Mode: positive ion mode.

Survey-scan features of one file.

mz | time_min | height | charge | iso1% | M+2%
1069.199 | 4.63 | 1.1e2 | - | - | -
694.123 | 4.63 | 1.0e2 | - | - | -
1068.208 | 4.63 | 8.1e1 | - | - | -
635.088 | 4.63 | 7.3e1 | - | - | -
918.128 | 4.63 | 7.0e1 | - | - | -
530.057 | 4.64 | 3.4e2 | - | - | -
681.100 | 4.64 | 2.2e2 | 1 | 38 | 49
571.085 | 4.64 | 1.3e2 | - | - | -
503.187 | 4.68 | 9.0e2 | 1 | 29 | -
341.137 | 4.68 | 2.1e2 | - | - | -
311.124 | 4.68 | 2.0e2 | - | - | -
323.127 | 4.68 | 1.5e2 | - | - | -
473.195 | 4.68 | 1.5e2 | - | - | -
521.194 | 4.68 | 7.8e1 | - | - | -
593.080 | 4.71 | 6.8e1 | - | - | -
335.159 | 4.74 | 1.2e2 | - | - | -
397.160 | 4.78 | 1.2e2 | - | - | -
531.131 | 4.78 | 8.8e1 | - | - | -
471.124 | 4.81 | 2.5e2 | 1 | 29 | -
1069.211 | 4.81 | 1.1e2 | - | - | -
609.072 | 4.81 | 6.2e1 | - | - | -
355.113 | 4.83 | 1.2e3 | 1 | 26 | -
489.136 | 4.83 | 3.7e2 | - | - | -
369.187 | 4.83 | 2.9e2 | - | - | -
563.065 | 4.83 | 2.7e2 | - | - | -
207.137 | 4.83 | 2.4e2 | - | - | -
177.053 | 4.83 | 1.6e2 | - | - | -
337.105 | 4.83 | 1.3e2 | - | - | -
189.126 | 4.83 | 1.1e2 | - | - | -
409.181 | 4.83 | 9.1e1 | - | - | -
179.070 | 4.83 | 8.6e1 | - | - | -
201.055 | 4.83 | 7.7e1 | - | - | -
326.108 | 4.83 | 7.4e1 | - | - | -
759.142 | 4.85 | 1.1e2 | - | - | -
395.188 | 4.86 | 5.9e1 | - | - | -
512.200 | 4.88 | 1.9e2 | - | - | -
524.177 | 4.88 | 1.1e2 | - | - | -
903.150 | 4.90 | 4.1e2 | - | - | -
1243.236 | 4.90 | 3.1e2 | - | - | -
348.273 | 4.90 | 1.1e2 | - | - | -
459.126 | 4.90 | 1.0e2 | - | - | -
533.173 | 4.90 | 8.3e1 | 1 | 34 | -
209.153 | 4.90 | 8.0e1 | - | - | -
1077.166 | 4.91 | 2.3e3 | 1 | 48 | 52
647.121 | 4.91 | 1.6e3 | 1 | 34 | 10
1075.162 | 4.91 | 9.5e2 | 1 | 54 | -
739.081 | 4.91 | 7.9e2 | - | - | -
208.069 | 4.91 | 7.7e2 | - | - | -
1417.251 | 4.91 | 6.8e2 | - | - | -
341.083 | 4.91 | 5.7e2 | - | - | -
738.088 | 4.91 | 5.4e2 | - | - | -
175.037 | 4.91 | 3.8e2 | 1 | 13 | -
394.039 | 4.91 | 3.5e2 | - | - | -
1074.160 | 4.91 | 3.1e2 | - | - | -
325.104 | 4.91 | 2.9e2 | - | - | -
698.192 | 4.91 | 2.9e2 | - | - | -
679.148 | 4.91 | 2.8e2 | - | - | -
681.159 | 4.91 | 2.4e2 | - | - | -
353.014 | 4.91 | 2.3e2 | - | - | -
225.076 | 4.91 | 2.1e2 | - | - | -
703.145 | 4.91 | 1.9e2 | - | - | -
1071.168 | 4.91 | 1.8e2 | 1 | 53 | -
438.030 | 4.91 | 1.7e2 | - | - | -
517.126 | 4.91 | 1.7e2 | - | - | -
396.034 | 4.91 | 1.5e2 | - | - | -
987.212 | 4.91 | 1.2e2 | - | - | -
355.011 | 4.91 | 1.1e2 | - | - | -
207.984 | 4.91 | 1.0e2 | - | - | -
1061.142 | 4.91 | 9.8e1 | - | - | -
766.101 | 4.91 | 9.1e1 | - | - | -
233.971 | 4.91 | 8.8e1 | - | - | -
633.097 | 4.91 | 6.9e1 | - | - | -
350.008 | 4.91 | 6.7e1 | - | - | -
809.311 | 4.91 | 6.1e1 | - | - | -
340.075 | 4.93 | 9.0e2 | - | - | -
421.157 | 4.93 | 3.2e2 | - | - | -
231.975 | 4.93 | 2.2e2 | - | - | -
436.176 | 4.93 | 2.0e2 | - | - | -
817.159 | 4.93 | 1.3e2 | - | - | -
436.024 | 4.93 | 1.1e2 | - | - | -
331.118 | 4.93 | 9.2e1 | - | - | -
365.167 | 4.95 | 6.9e2 | 1 | 22 | -
763.156 | 4.95 | 1.4e2 | - | - | -
469.177 | 4.95 | 1.3e2 | - | - | -
529.120 | 4.97 | 9.1e1 | - | - | -
455.184 | 4.97 | 8.2e1 | - | - | -
869.202 | 4.98 | 1.5e2 | 1 | 44 | -
737.084 | 5.00 | 1.9e3 | 1 | 34 | 48
397.002 | 5.00 | 8.0e2 | 1 | 19 | 50
358.112 | 5.00 | 7.2e2 | 1 | 23 | -
735.082 | 5.00 | 6.7e2 | 1 | 41 | -
734.078 | 5.00 | 3.9e2 | - | - | -
730.083 | 5.00 | 3.6e2 | - | - | -
435.022 | 5.00 | 3.0e2 | - | - | -
436.015 | 5.00 | 2.2e2 | - | - | -
741.081 | 5.00 | 2.2e2 | - | - | -
209.071 | 5.00 | 1.2e2 | - | - | -
372.125 | 5.00 | 8.6e1 | - | - | -
431.026 | 5.00 | 6.8e1 | - | - | -
559.200 | 5.03 | 2.2e2 | - | - | -
